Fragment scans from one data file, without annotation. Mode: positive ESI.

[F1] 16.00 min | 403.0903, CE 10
54.9952:2 63.0115:2 178.2264:2 209.1535:5 227.1638:6 243.0115:2 287.0792:3 331.0655:2 341.9363:2 403.0898:100

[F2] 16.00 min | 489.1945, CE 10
50.0275:2 61.9753:1 95.9764:2 313.1627:7 355.1587:2 422.4417:1 425.3385:2 427.3079:1 445.0533:1 489.1941:100

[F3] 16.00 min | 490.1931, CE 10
112.9986:3 125.9286:3 177.0298:3 178.2272:4 233.2458:4 354.8195:4 391.9260:4 449.0377:6 473.1663:8 490.1931:100

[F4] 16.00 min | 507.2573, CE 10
58.9634:2 83.9313:2 103.0463:2 150.9197:1 168.9362:1 310.3644:2 315.1235:3 384.6717:2 496.2484:2 507.2570:100

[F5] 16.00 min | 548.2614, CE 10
314.9888:3 403.2685:3 427.1420:3 454.9749:3 457.2948:3 494.0506:3 498.3131:3 505.1453:3 545.3502:3 548.2593:100

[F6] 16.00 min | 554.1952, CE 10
360.1523:4 554.1951:100

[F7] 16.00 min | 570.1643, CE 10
211.0753:9 300.0690:16 332.0951:100

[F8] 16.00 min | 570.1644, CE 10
211.0749:8 300.0686:16 332.0948:100

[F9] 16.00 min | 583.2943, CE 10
95.9268:2 178.2289:2 322.0751:3 381.0191:2 453.8541:2 458.6965:2 536.2029:2 554.7689:2 575.0366:2 583.2936:100

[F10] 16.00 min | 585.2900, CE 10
109.0685:4 130.8337:5 134.8515:4 142.0061:4 155.8199:4 170.9683:4 178.8693:5 371.8973:4 528.0752:4 585.2886:100

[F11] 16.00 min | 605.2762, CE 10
72.0839:3 176.0061:3 259.9198:3 298.0702:3 304.8346:3 375.2990:3 413.4109:3 438.3067:3 438.4526:3 605.2756:100

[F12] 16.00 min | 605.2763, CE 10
59.9563:1 77.9285:2 80.9721:2 186.0746:2 252.2598:2 300.8811:2 412.3649:2 479.8585:1 481.8719:2 605.2753:100

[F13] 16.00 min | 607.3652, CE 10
547.3331:100

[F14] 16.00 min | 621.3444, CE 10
72.0217:3 133.0854:3 255.1890:3 339.3197:3 384.2644:3 489.2898:3 561.3114:100 583.7813:3 597.4309:3 608.9139:3

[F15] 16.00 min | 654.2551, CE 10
95.8877:3 167.2092:3 178.2256:5 214.0530:4 478.2227:9 497.8130:4 594.8355:3 654.2543:100

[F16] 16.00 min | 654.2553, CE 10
84.9143:7 188.9889:7 203.2087:7 249.9459:7 355.8760:7 388.1462:7 407.9438:7 585.8846:8 605.7856:8 654.2537:100

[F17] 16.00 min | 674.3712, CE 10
114.0663:100 278.9507:4 287.1104:5 335.3539:5 345.2067:4 384.3632:5 433.3837:5 460.3066:5 561.3125:11 674.3716:35

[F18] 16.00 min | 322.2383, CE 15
163.8087:2 184.0285:3 205.0863:4 233.0262:3 238.8728:2 257.8427:3 277.0959:9 281.0687:3 304.1180:3 322.2377:100

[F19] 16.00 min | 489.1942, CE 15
184.1681:4 197.9846:4 200.1902:4 213.1234:7 214.2062:4 284.1861:4 302.9349:4 313.1624:64 347.0144:5 489.1946:100

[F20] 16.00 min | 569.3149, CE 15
93.1024:68 136.1342:100 299.9330:68 308.3389:79 375.4109:77 394.9882:71 404.0811:91 460.9247:84 505.4627:66 512.9615:83

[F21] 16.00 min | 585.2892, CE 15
96.0536:6 170.0603:7 207.2059:6 258.0446:6 341.0691:7 352.8541:6 412.8410:7 418.1443:9 464.1837:8 585.2890:100

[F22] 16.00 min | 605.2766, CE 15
89.0569:2 107.0710:2 134.1612:2 138.1138:2 172.0473:2 178.2280:4 429.1447:2 496.1186:2 599.4147:2 605.2754:100

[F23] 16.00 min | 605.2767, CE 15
76.0008:4 116.8956:3 235.9767:3 243.0162:3 248.2953:4 298.9213:3 331.7366:3 338.7316:3 348.0670:3 605.2750:100

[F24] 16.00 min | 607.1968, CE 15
91.8791:4 170.0603:12 178.0322:4 178.2272:12 267.0744:6 431.1640:11 470.2782:4 485.3025:4 490.4294:4 607.1970:100

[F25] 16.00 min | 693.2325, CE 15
154.0685:10 180.1182:3 186.0763:10 204.0867:100 314.1216:8 392.8318:3 430.5233:3 540.1730:18 595.5055:3 639.2375:3

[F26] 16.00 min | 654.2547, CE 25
182.1175:42 478.2219:100 654.2560:8

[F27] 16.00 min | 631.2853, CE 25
77.0612:6 154.1714:6 170.0603:17 178.2150:7 323.0312:8 337.8515:6 376.9922:6 414.2582:6 486.9063:6 585.2800:100

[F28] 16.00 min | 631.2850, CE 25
170.0601:14 233.0704:16 259.0865:6 277.0957:31 303.1124:7 321.1231:19 347.1384:8 365.1486:10 541.2528:9 585.2800:100

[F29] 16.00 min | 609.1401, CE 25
170.0602:20 283.0396:21 301.0500:100 319.0606:83 343.0608:34 361.0714:11 371.0560:18 379.0609:31 399.0507:13 433.1075:14

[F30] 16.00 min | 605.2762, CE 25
178.2267:4 210.0528:4 309.2008:3 371.3231:4 429.1451:8 438.8869:4 462.1902:4 482.4693:4 583.1681:3 605.2751:100

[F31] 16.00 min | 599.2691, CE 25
135.1807:1 167.1822:1 206.8369:1 214.0456:1 251.0373:1 285.1752:1 302.1953:1 347.8820:1 501.7667:1 599.2666:100

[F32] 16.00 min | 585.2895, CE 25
85.8998:4 170.0600:17 305.1624:4 418.1444:8 418.4449:4 464.1825:10 466.8937:5 547.1913:4 554.3696:4 585.2888:100

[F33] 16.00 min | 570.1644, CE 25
154.1813:4 178.2283:8 199.7682:4 211.0756:100 213.0378:6 245.0634:15 275.9165:4 283.0436:5 300.0690:91 332.0952:51

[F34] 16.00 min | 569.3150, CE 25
211.0757:27 245.0630:7 300.0690:25 332.0959:13 344.9970:3 384.1666:4 393.7527:3 447.1187:3 466.2787:3 569.3148:100

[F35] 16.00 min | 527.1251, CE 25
170.0604:100 229.0858:6 230.0894:8 257.0605:13 283.0396:44 301.0501:50 319.0616:16 351.1110:7 358.0710:19 527.1239:38

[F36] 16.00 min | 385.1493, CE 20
209.0813:3 209.1153:100 385.1482:14

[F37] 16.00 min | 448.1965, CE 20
90.0914:100 91.0948:19 178.0315:9 183.0805:34 184.0838:34 255.1587:12 273.1080:8 273.1676:8 367.1083:11 369.1066:8

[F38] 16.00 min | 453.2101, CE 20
129.1679:2 176.8111:3 200.0815:3 259.1452:16 277.0525:4 277.1085:3 277.1411:10 277.1560:4 405.3367:3 453.2100:100

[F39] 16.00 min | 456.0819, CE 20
236.0607:18 254.0715:20 264.0194:35 280.0503:13 322.0613:100 352.0713:36 396.0617:57 397.1495:14 438.0734:23 456.0827:34

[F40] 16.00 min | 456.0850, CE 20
178.2249:15 236.0606:20 254.0714:24 264.0197:32 322.0611:100 338.0192:15 352.0716:56 396.0618:58 438.0734:15 456.0845:26

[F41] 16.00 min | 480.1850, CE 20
203.0708:16 304.1549:100 434.0307:4 480.1855:5

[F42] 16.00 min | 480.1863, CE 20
203.0709:18 304.1551:100 379.1043:3 480.1890:4

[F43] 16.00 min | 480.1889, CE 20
203.0705:17 304.1545:100 480.1844:4

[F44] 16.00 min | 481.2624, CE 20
50.0657:2 118.0539:2 171.1097:2 245.1657:2 266.1859:2 304.1549:5 305.1579:13 305.1863:4 348.7225:2 481.2630:100

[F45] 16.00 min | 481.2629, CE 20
132.0076:1 151.9239:1 203.0700:2 304.1553:5 305.1579:12 305.1865:3 338.9132:1 340.6936:2 393.2905:1 481.2629:100

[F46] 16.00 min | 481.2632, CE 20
89.0804:2 203.0708:2 204.0738:2 274.2246:2 304.1548:8 305.1376:2 305.1581:25 367.6718:2 455.3498:2 481.2630:100

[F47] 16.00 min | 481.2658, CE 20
178.2259:5 180.1021:3 185.8646:4 198.2495:3 245.1658:3 304.1546:7 305.1581:22 305.1870:8 410.8260:4 481.2630:100

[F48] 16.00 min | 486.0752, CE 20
170.0600:9 178.2218:9 406.1178:100 424.1286:31 486.0736:28

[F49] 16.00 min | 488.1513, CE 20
92.9747:3 116.9953:3 124.1236:3 227.0639:19 244.7276:3 296.1221:11 312.1210:3 404.3371:3 429.0894:3 488.1491:100

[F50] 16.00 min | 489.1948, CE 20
213.1232:3 243.1330:4 313.1622:100 489.1940:33

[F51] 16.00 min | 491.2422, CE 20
263.2039:6 265.2352:7 301.8750:7 312.2172:64 313.2255:100 314.2343:7 315.0883:10 330.2277:8 362.1999:46 366.1657:6

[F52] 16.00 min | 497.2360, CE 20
116.9352:3 187.2408:3 201.1521:3 219.2544:3 233.8851:3 326.8192:3 327.9496:3 388.0054:3 433.2366:3 497.2366:100

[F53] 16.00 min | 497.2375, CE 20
78.9169:3 174.1215:2 236.0535:3 250.0578:3 288.2322:3 289.9567:2 382.3468:3 397.0067:3 497.2363:100

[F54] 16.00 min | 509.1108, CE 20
178.2276:14 250.8919:5 333.0789:38 351.0894:100 374.1056:16 379.2666:5 393.1002:24 395.0431:7 405.1005:8 486.2097:5

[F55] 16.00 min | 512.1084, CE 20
235.0426:9 292.0869:26 335.0795:7 336.0771:100 336.1264:23 337.0850:17 354.0885:30 396.0979:20 408.0985:6 512.1092:5

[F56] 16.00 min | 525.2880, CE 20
137.1817:3 145.0840:6 178.2272:16 198.0369:5 305.0728:5 323.1080:5 503.1207:4 525.2888:100

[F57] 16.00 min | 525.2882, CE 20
122.9729:5 165.9968:6 192.9245:6 333.6905:7 341.6785:5 349.2001:9 363.4161:7 385.9052:6 419.0980:6 525.2884:100

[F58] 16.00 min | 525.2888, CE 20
71.9948:3 89.9944:3 158.1451:3 287.8740:3 349.1294:3 349.1986:4 421.0139:4 477.4428:4 520.5573:4 525.2891:100

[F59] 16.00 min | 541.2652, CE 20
79.0467:5 120.9240:5 170.8008:4 208.1251:4 349.7977:5 366.1997:6 385.7916:5 432.0865:5 467.8517:5 541.2627:100

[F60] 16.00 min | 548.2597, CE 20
55.0266:2 59.9672:2 133.0863:3 156.0770:3 189.7998:2 248.0692:2 308.7150:2 484.1244:3 525.8880:2 548.2610:100

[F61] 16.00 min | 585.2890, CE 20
94.9052:3 160.0938:3 170.0601:9 264.8653:3 418.1426:9 464.1474:3 464.1832:10 556.1157:3 578.5931:3 585.2885:100

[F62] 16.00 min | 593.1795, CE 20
178.0322:100 311.8138:5 355.0701:7 382.1576:5 417.1459:13 433.7311:5 433.9066:5 453.3711:5 532.1274:40 593.1790:25

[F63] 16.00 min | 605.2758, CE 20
84.9039:4 160.0455:4 278.2202:4 326.8467:4 350.7752:4 429.1456:18 487.1420:4 537.4012:4 571.6298:4 605.2750:100

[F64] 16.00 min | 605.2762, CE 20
157.9196:2 166.8856:2 208.9326:2 232.0836:2 243.1146:2 288.2098:2 333.7914:2 355.2342:2 429.1464:5 605.2755:100

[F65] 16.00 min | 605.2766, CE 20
71.0049:6 119.0528:5 163.7958:6 273.2423:6 346.1529:5 429.1449:15 469.0628:6 480.7460:6 536.5474:7 605.2751:100

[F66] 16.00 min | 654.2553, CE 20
114.0658:5 182.1174:23 191.0745:3 347.3143:3 478.2220:100 654.2546:35

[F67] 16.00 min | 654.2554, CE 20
182.1177:27 478.2223:100 478.2620:4 654.2542:40

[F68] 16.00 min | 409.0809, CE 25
232.9282:7 233.0268:5 233.0482:24 233.1150:33 251.0592:100 269.0696:21 293.0698:16 294.0261:5 321.0642:8 392.0201:5

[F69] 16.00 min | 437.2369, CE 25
178.2264:14 194.8324:4 243.0639:4 261.0758:7 261.1120:8 261.1465:5 437.2368:100

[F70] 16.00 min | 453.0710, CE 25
233.0488:17 251.0591:89 269.0687:16 277.0383:37 277.1411:22 293.0692:14 295.0489:100 313.0599:22 337.0588:11 365.0545:8

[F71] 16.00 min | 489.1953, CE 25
313.1044:3 313.1623:100 313.1835:4 489.1952:10

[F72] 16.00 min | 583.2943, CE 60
69.0699:7 85.0285:8 86.0964:9 131.0491:10 159.0441:14 187.0390:9 193.0318:11 233.0268:100 235.0421:8 525.2880:76

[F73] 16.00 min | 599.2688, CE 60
56.9650:19 119.0018:34 145.0175:23 163.0280:100 177.0437:16 189.0436:56 207.0543:52 233.0699:78 251.0802:15 277.0958:19

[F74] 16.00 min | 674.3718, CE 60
114.0663:100

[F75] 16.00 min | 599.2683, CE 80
56.9649:100 100.9912:26 119.0017:63 133.0173:21 137.0120:16 145.0170:17 163.0277:73 189.0433:16 207.0538:18 233.0694:12

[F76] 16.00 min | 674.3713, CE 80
86.0712:4 114.0663:100 233.8413:4 284.0255:3 343.2766:3 408.3951:3 455.6803:3 462.9968:3 561.3527:3 592.8224:3

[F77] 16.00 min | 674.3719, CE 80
85.9381:4 114.0663:100 178.2280:15 228.1470:4 293.3315:5 405.7162:4 410.3018:4 474.7123:4 514.4655:4 518.2209:4

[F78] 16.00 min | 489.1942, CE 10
125.9022:1 152.1233:2 167.9536:2 213.1233:4 264.1739:2 292.8109:2 303.7104:1 313.1616:6 474.5692:2 489.1943:100

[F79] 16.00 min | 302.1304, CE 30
89.0601:34 138.0328:18 139.0330:100 161.0461:100 174.0554:21 183.0593:50 205.0724:16 207.0168:18 251.0431:19 295.0691:15

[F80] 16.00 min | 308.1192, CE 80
56.9650:27 72.9373:38 84.9596:21 90.9478:46 116.9633:100 132.9583:60 134.9739:41 160.9894:15 179.0002:25 205.0159:15

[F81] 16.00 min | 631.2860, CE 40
170.0608:22 189.0441:23 207.0545:18 233.0703:100 251.0806:20 259.0857:18 277.0963:91 303.1126:21 321.1229:47 347.1387:18

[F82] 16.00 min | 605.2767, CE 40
84.0807:3 220.8640:3 249.9889:3 277.0131:3 283.1115:4 368.8164:3 384.1232:6 411.3690:3 454.0412:3 605.2753:100

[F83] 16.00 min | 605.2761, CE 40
140.9021:2 239.0863:4 283.1118:3 322.8237:2 352.9358:2 375.3172:2 384.1236:4 561.8627:2 600.1960:2 605.2751:100

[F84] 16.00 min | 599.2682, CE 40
189.0436:25 207.0542:23 233.0696:65 251.0799:14 277.0956:55 303.1111:14 321.1221:19 497.2266:15 541.2585:13 599.2630:100

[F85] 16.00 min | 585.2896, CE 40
163.0282:15 170.0605:30 189.0439:24 207.0545:31 233.0702:100 251.0807:22 277.0966:75 321.1233:26 365.1496:15 585.2895:78

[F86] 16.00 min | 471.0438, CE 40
182.9951:11 207.0314:16 218.9952:30 221.0107:36 223.0265:12 251.0213:40 269.0320:15 276.9997:11 295.0112:100 313.0219:16

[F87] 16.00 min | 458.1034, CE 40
151.0758:15 170.0604:100 228.0337:11 246.0443:30 257.0606:8 257.1068:4 275.0708:25 293.0814:31 301.0508:6 319.0609:19

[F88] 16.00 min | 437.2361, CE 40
63.0962:3 85.0287:4 94.9007:3 170.0603:10 233.2136:3 260.0939:4 269.0583:3 324.8297:3 346.1345:4 437.2368:100

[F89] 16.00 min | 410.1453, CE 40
85.0648:3 130.0657:4 143.9773:3 144.9814:5 171.0809:100 178.2257:10 250.0396:4 384.1531:3 394.8279:3

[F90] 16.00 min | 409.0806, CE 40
233.0485:25 251.0591:100 269.0696:20 274.0746:4

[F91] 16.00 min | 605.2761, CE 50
151.0342:15 195.0602:16 209.0762:11 239.0867:42 243.1197:12 265.1022:11 283.1130:24 287.1459:11 309.1284:10 605.2751:100

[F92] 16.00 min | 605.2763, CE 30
72.0803:2 114.0661:2 178.2266:8 238.0341:2 398.6555:2 412.1200:2 429.1448:9 502.2887:2 586.9234:2 605.2753:100

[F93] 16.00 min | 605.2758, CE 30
158.0637:2 178.2269:8 331.1738:3 429.1471:10 473.0369:3 477.7962:2 488.1698:3 500.2416:2 557.6130:2 605.2755:100

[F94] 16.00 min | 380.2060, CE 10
275.1271:2 380.2061:100

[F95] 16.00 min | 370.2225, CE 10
133.0853:1 227.1274:1 370.2223:100

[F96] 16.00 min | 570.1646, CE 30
127.8857:4 197.0596:4 211.0756:100 212.0831:5 213.0370:10 239.0520:4 245.0632:18 300.0689:95 332.0951:16 504.0755:4

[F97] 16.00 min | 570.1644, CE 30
211.0754:100 213.0371:12 239.0531:4 243.0479:7 245.0626:21 283.0429:4 300.0688:92 332.0952:17 429.5074:5 497.3165:4

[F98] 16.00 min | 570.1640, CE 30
211.0754:100 212.0832:4 213.0366:11 243.0470:5 245.0630:20 300.0688:81 332.0948:13 394.1575:6 420.7982:4 470.2145:4

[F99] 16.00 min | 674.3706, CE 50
114.0663:100

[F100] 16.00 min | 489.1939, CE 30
201.1231:3 313.1031:4 313.1622:100 489.1969:4

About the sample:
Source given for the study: Homo sapiens
Title: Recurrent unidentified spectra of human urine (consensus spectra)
